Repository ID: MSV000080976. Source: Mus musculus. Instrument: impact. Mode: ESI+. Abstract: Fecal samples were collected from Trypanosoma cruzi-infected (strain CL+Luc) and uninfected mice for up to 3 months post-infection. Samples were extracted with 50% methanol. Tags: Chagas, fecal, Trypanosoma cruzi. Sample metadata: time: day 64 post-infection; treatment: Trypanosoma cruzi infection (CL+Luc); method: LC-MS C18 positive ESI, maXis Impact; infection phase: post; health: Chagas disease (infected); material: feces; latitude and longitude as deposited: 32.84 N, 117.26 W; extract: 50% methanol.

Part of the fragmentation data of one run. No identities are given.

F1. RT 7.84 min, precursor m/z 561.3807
87.048; 11
108.090; 13
117.094; 16
131.071; 21
525.353; 100
525.853; 74
526.355; 18
557.984; 10
558.019; 10
558.356; 21
558.681; 11
559.378; 22

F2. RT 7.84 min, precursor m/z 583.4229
87.048; 99
99.084; 33
108.089; 84
115.081; 53
117.095; 100
121.104; 33
131.074; 36
132.110; 43
133.091; 33
157.127; 38
175.136; 91
547.863; 31
554.378; 61
554.876; 51

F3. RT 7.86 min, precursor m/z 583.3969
117.094; 100
131.075; 28
175.136; 69
389.212; 33
547.374; 29
554.376; 79
554.877; 54
555.380; 27

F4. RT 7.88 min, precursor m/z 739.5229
86.101; 65
116.075; 55
117.077; 7
117.094; 7
120.084; 56
121.088; 9
233.168; 23
261.163; 16
263.142; 100
264.145; 21
346.276; 20
347.277; 5
364.287; 17
459.361; 98
460.364; 33
477.371; 14
478.375; 4
624.438; 5
625.443; 4
737.487; 41
737.992; 32

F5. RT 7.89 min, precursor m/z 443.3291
95.089; 4
109.106; 6
123.085; 5
135.120; 4
149.099; 20
151.079; 100
152.083; 12
165.095; 7
177.094; 7
191.110; 34
192.113; 8
203.109; 5
205.125; 23
206.130; 6

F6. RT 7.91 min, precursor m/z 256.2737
74.064; 19
81.075; 10
86.098; 10
88.079; 100
97.104; 9
102.096; 89
114.094; 19
116.111; 27
130.126; 37
135.125; 8
144.142; 15
172.171; 17
186.189; 11

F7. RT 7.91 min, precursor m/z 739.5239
86.101; 40
87.046; 4
108.090; 5
116.075; 39
117.095; 11
120.084; 40
175.136; 8
233.168; 15
261.161; 11
263.142; 56
264.144; 9
346.275; 9
364.288; 7
459.359; 59
460.364; 22
477.369; 8
478.374; 4
624.436; 6
737.488; 100
737.988; 85

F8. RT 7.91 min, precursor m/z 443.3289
81.073; 5
95.090; 13
107.090; 6
135.120; 9
149.100; 14
151.079; 100
152.081; 19
161.136; 5
165.096; 12
177.092; 11
189.090; 5
189.172; 4
190.091; 9
191.107; 36
192.113; 5
203.109; 7
205.125; 24
206.130; 8
217.127; 5
230.117; 5
424.308; 4
441.296; 5

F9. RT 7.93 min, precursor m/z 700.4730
87.050; 29
89.067; 26
108.090; 56
115.079; 20
117.094; 100
133.092; 32
137.112; 21
157.128; 34
159.141; 21
175.136; 83
233.176; 42
255.158; 19
313.201; 23
333.149; 28
389.255; 21
447.304; 21
507.283; 25
623.364; 30
664.438; 23
671.449; 33
671.946; 21

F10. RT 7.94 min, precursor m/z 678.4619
87.048; 21
99.084; 51
103.042; 31
108.091; 39
115.080; 62
117.094; 100
133.089; 19
137.106; 26
157.125; 26
175.135; 69
233.178; 47
291.215; 23
347.169; 22
405.216; 25
642.422; 42
642.931; 32
649.934; 27
650.442; 20
675.420; 22
676.420; 37

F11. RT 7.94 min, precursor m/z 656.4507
87.048; 29
99.085; 29
108.089; 46
115.079; 25
117.097; 85
137.110; 32
157.126; 22
175.136; 100
204.156; 21
233.177; 29
361.183; 26
517.303; 21
596.393; 23
620.406; 20
620.919; 33
627.417; 30

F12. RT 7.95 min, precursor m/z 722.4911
87.050; 43
99.085; 37
117.095; 58
118.097; 23
131.075; 31
133.088; 28
157.107; 39
157.128; 29
175.134; 100
186.130; 35
233.178; 54
377.180; 25
407.212; 23
447.290; 24
505.340; 22
581.348; 23
693.461; 22
719.505; 26
720.501; 24

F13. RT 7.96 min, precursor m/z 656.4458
87.049; 18
99.084; 39
103.045; 25
108.091; 47
115.080; 28
117.095; 64
133.089; 29
137.111; 38
157.106; 21
157.126; 40
163.100; 19
175.138; 100
176.138; 18
233.178; 39
331.212; 21
361.184; 24
371.235; 19
419.223; 20
477.276; 28
620.406; 30
627.417; 22
653.408; 19

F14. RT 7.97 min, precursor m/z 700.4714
87.046; 29
99.084; 37
108.089; 69
117.095; 100
133.088; 29
157.128; 52
158.079; 26
175.136; 53
177.111; 27
184.076; 37
187.100; 27
233.179; 43
333.158; 31
389.253; 37
447.285; 27
563.377; 29
653.411; 30
671.431; 25
672.469; 30

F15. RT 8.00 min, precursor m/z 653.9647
87.048; 49
99.084; 42
103.044; 57
117.093; 100
133.091; 28
157.126; 29
175.136; 67
233.178; 52
313.198; 33
361.185; 27
389.248; 45
419.230; 33
477.272; 33
535.305; 26
593.349; 34
627.423; 76
627.918; 45
628.425; 26
650.438; 67
651.384; 25
651.436; 33
652.407; 25

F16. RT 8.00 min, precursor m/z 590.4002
131.074; 15
132.106; 6
277.227; 10
411.366; 9
525.352; 7
531.266; 10
554.372; 100
554.875; 82
555.372; 36
555.881; 7
577.355; 7
587.410; 6

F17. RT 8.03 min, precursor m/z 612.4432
87.049; 81
99.086; 40
103.042; 40
108.090; 100
115.080; 25
117.094; 71
131.077; 45
157.126; 92
175.135; 38
195.155; 24
233.180; 46
552.025; 42
552.357; 21
552.705; 31
576.389; 26
576.885; 31
583.901; 29
609.348; 75
609.699; 21
610.362; 22

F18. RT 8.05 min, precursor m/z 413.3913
121.105; 5
149.100; 100
150.104; 8
151.078; 25
174.107; 4
175.114; 7
189.130; 49
190.134; 9
191.109; 6
205.127; 4

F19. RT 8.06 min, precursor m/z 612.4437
87.047; 20
103.044; 16
108.091; 34
117.094; 40
131.073; 32
133.088; 22
166.130; 25
175.134; 24
233.175; 18
279.230; 31
280.235; 17
583.393; 47
583.898; 26
609.340; 100
610.344; 40

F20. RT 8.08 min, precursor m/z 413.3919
149.100; 100
150.101; 8
151.079; 16
189.130; 49
190.128; 7
203.146; 7
205.128; 8

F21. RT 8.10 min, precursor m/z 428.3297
81.075; 4
120.084; 100
121.089; 10
151.078; 7
165.094; 11
166.089; 49

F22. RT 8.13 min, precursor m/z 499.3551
332.095; 10
441.215; 10
481.330; 36
482.332; 17
483.343; 33
484.356; 11
496.336; 10
497.280; 100
497.360; 86

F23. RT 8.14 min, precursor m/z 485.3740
321.280; 51
322.283; 14
454.347; 4
482.262; 4
482.368; 30
483.308; 11
483.381; 100

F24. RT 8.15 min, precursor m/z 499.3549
441.219; 17
481.324; 13
496.348; 13
497.281; 100
497.358; 71

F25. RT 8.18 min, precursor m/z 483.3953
321.280; 12
399.324; 10
465.370; 8
480.318; 7
481.254; 10
481.366; 100

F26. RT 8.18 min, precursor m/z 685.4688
87.050; 28
99.085; 34
103.043; 42
108.090; 67
117.095; 100
157.125; 42
163.101; 24
175.136; 99
186.127; 21
226.044; 19
233.178; 78
313.201; 20
331.211; 26
361.183; 34
371.249; 17
389.252; 33
419.227; 29
477.271; 23
651.397; 20
656.440; 21
656.944; 25
683.493; 21

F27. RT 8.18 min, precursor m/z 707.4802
87.050; 36
99.085; 43
103.042; 36
108.090; 77
115.080; 51
117.093; 71
131.074; 47
137.110; 56
157.104; 30
157.125; 34
175.137; 100
184.077; 39
186.127; 51
233.184; 34
313.204; 39
405.214; 44
521.302; 44
579.337; 48
580.330; 29
678.454; 39
695.425; 40
705.488; 56

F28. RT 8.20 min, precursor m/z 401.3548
81.075; 7
95.089; 9
97.069; 70
109.068; 100
109.105; 7
123.084; 17
135.120; 10
137.136; 6
145.106; 6
147.122; 7
149.135; 9
159.121; 8
161.136; 10
163.116; 9
177.131; 10
187.151; 6
253.199; 7
271.209; 10
299.239; 21
365.325; 9
383.334; 31
384.336; 7

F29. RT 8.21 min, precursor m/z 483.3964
187.040; 17
321.279; 77
322.280; 9
453.371; 18
454.379; 19
480.326; 9
481.367; 100

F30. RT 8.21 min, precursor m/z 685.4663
87.049; 23
99.086; 23
103.044; 32
108.089; 26
115.082; 23
117.094; 78
147.069; 22
157.122; 53
175.136; 100
184.075; 23
186.128; 26
226.036; 24
233.178; 23
389.251; 31
419.225; 32
447.291; 29
565.357; 34
593.347; 38
649.438; 23
651.392; 30
656.443; 45
656.939; 29
